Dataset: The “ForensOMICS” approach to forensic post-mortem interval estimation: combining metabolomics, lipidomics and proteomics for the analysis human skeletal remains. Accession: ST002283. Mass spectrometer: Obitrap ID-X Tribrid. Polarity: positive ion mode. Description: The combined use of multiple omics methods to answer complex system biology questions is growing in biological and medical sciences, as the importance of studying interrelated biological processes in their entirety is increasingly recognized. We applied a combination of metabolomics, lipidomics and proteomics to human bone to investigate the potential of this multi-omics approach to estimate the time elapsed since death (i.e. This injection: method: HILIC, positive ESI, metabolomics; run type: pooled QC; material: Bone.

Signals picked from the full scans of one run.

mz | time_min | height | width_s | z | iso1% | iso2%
681.8081 | 2.21 | 3.4e5 | 6 | - | - | -
527.3294 | 2.21 | 3.3e5 | 5 | - | - | -
363.2023 | 2.21 | 2.8e5 | 3 | - | - | -
368.4251 | 2.21 | 2.7e5 | 2 | - | - | -
289.1542 | 2.21 | 2.7e5 | 5 | - | - | -
711.1588 | 2.21 | 2.5e5 | 6 | - | - | -
513.8879 | 2.21 | 2.5e5 | 5 | - | - | -
388.2692 | 2.21 | 2.4e5 | 7 | - | - | -
253.1639 | 2.21 | 2.3e5 | 3 | - | - | -
384.2232 | 2.21 | 1.9e5 | 3 | - | - | -
391.2095 | 2.21 | 1.8e5 | 11 | - | - | -
505.8180 | 2.21 | 1.7e5 | 5 | - | - | -
323.1827 | 2.21 | 1.6e5 | 6 | - | - | -
432.2619 | 2.21 | 1.6e5 | 4 | - | - | -
197.0917 | 2.21 | 1.5e5 | 4 | - | - | -
266.1744 | 2.21 | 1.5e5 | 5 | - | - | -
314.2167 | 2.21 | 1.5e5 | 3 | - | - | -
288.1954 | 2.21 | 1.5e5 | 2 | - | - | -
360.3623 | 2.21 | 1.5e5 | 2 | - | - | -
180.1014 | 2.21 | 1.4e5 | 5 | - | - | -
339.2528 | 2.21 | 1.4e5 | 6 | - | - | -
278.1745 | 2.21 | 1.4e5 | 3 | - | - | -
568.4352 | 2.21 | 1.3e5 | 3 | - | - | -
877.8034 | 2.21 | 1.3e5 | 5 | - | - | -
445.2881 | 2.21 | 1.1e5 | 17 | - | - | -
570.4524 | 2.22 | 3.4e5 | 6 | 1 | 37 | -
270.1444 | 2.22 | 2.9e5 | 6 | - | - | -
172.1329 | 2.22 | 1.2e5 | 7 | - | - | -
270.3149 | 2.23 | 2.0e5 | 3 | - | - | -
186.1121 | 2.23 | 1.3e5 | 6 | - | - | -
392.3161 | 2.23 | 1.2e5 | 5 | - | - | -
364.2477 | 2.23 | 5.9e4 | 3 | - | - | -
342.3728 | 2.24 | 4.0e5 | 3 | - | - | -
223.1535 | 2.24 | 3.9e5 | 5 | - | - | -
686.8056 | 2.24 | 3.7e5 | 5 | - | - | -
257.0991 | 2.24 | 2.5e5 | 4 | - | - | -
549.3419 | 2.24 | 2.3e5 | 4 | 2 | 74 | -
776.5347 | 2.24 | 2.3e5 | 5 | 2 | 64 | -
571.3552 | 2.24 | 1.6e5 | 5 | - | - | -
718.4936 | 2.24 | 1.3e5 | 3 | - | - | -
408.3109 | 2.24 | 1.2e5 | 4 | - | - | -
411.3214 | 2.24 | 1.1e5 | 3 | - | - | -
993.7477 | 2.24 | 1.0e5 | 29 | - | - | -
423.2742 | 2.24 | 1.0e5 | 5 | - | - | -
314.1706 | 2.24 | 1.0e5 | 9 | - | - | -
773.6171 | 2.24 | 9.5e4 | 21 | - | - | -
687.1404 | 2.24 | 8.5e4 | 6 | - | - | -
568.4775 | 2.24 | 7.9e4 | 5 | - | - | -
270.1696 | 2.24 | 6.9e4 | 3 | - | - | -
217.1065 | 2.25 | 1.9e5 | 4 | - | - | -
225.1229 | 2.25 | 9.3e4 | 3 | - | - | -
114.0659 | 2.25 | 9.1e4 | 27 | - | - | -
210.1485 | 2.25 | 8.5e4 | 5 | - | - | -
269.2105 | 2.25 | 6.4e4 | 3 | - | - | -
393.2101 | 2.26 | 1.3e5 | 14 | - | - | -
348.2532 | 2.26 | 1.1e5 | 3 | - | - | -
437.2351 | 2.26 | 1.0e5 | 6 | - | - | -
542.4199 | 2.26 | 8.6e4 | 5 | - | - | -
544.4352 | 2.27 | 2.9e5 | 7 | 1 | 41 | -
209.1169 | 2.27 | 2.9e5 | 5 | - | - | -
240.1590 | 2.27 | 2.6e5 | 5 | - | - | -
494.8114 | 2.27 | 2.5e5 | 3 | - | - | -
191.1064 | 2.27 | 2.1e5 | 4 | - | - | -
725.8348 | 2.27 | 1.4e5 | 5 | - | - | -
117.1019 | 2.27 | 1.3e5 | 6 | - | - | -
593.3684 | 2.27 | 1.1e5 | 3 | - | - | -
739.8419 | 2.27 | 3.9e5 | 6 | - | - | -
588.4613 | 2.27 | 3.5e5 | 6 | 1 | 34 | -
227.1274 | 2.27 | 3.3e5 | 5 | - | - | -
740.5081 | 2.27 | 2.4e5 | 3 | - | - | -
286.3100 | 2.27 | 1.9e5 | 3 | - | - | -
798.5487 | 2.27 | 1.6e5 | 5 | 2 | 87 | -
491.8755 | 2.27 | 1.5e5 | 24 | - | - | -
577.3658 | 2.27 | 1.3e5 | 19 | - | - | -
574.4810 | 2.27 | 1.3e5 | 5 | - | - | -
181.1219 | 2.27 | 1.2e5 | 4 | - | - | -
590.4762 | 2.27 | 1.2e5 | 2 | - | - | -
446.2954 | 2.27 | 1.1e5 | 6 | - | - | -
402.2697 | 2.27 | 1.0e5 | 4 | - | - | -
741.0087 | 2.27 | 9.8e4 | 3 | - | - | -
820.5621 | 2.27 | 8.8e4 | 3 | - | - | -
763.0218 | 2.27 | 8.8e4 | 3 | - | - | -
614.4820 | 2.27 | 7.9e4 | 5 | - | - | -
410.3631 | 2.27 | 7.4e4 | 3 | - | - | -
740.4630 | 2.27 | 7.1e4 | 17 | - | - | -
553.0526 | 2.27 | 7.0e4 | 4 | 3 | 120 | -
389.2572 | 2.27 | 6.4e4 | 4 | - | - | -
163.1115 | 2.27 | 5.8e4 | 3 | - | - | -
409.3063 | 2.28 | 1.5e5 | 5 | - | - | -
144.0652 | 2.28 | 1.1e5 | 6 | - | - | -
252.1590 | 2.28 | 9.1e4 | 9 | - | - | -
368.2433 | 2.29 | 7.2e4 | 3 | - | - | -
201.1094 | 2.29 | 6.8e4 | 3 | - | - | -
312.3257 | 2.29 | 6.6e4 | 3 | - | - | -
267.1797 | 2.30 | 1.8e5 | 6 | - | - | -
344.2429 | 2.30 | 1.1e5 | 10 | - | - | -
285.1305 | 2.30 | 1.0e5 | 3 | - | - | -
567.7278 | 2.30 | 1.0e5 | 5 | 3 | 107 | -
701.8153 | 2.30 | 8.0e4 | 4 | - | - | -
310.1369 | 2.30 | 6.1e4 | 3 | - | - | -
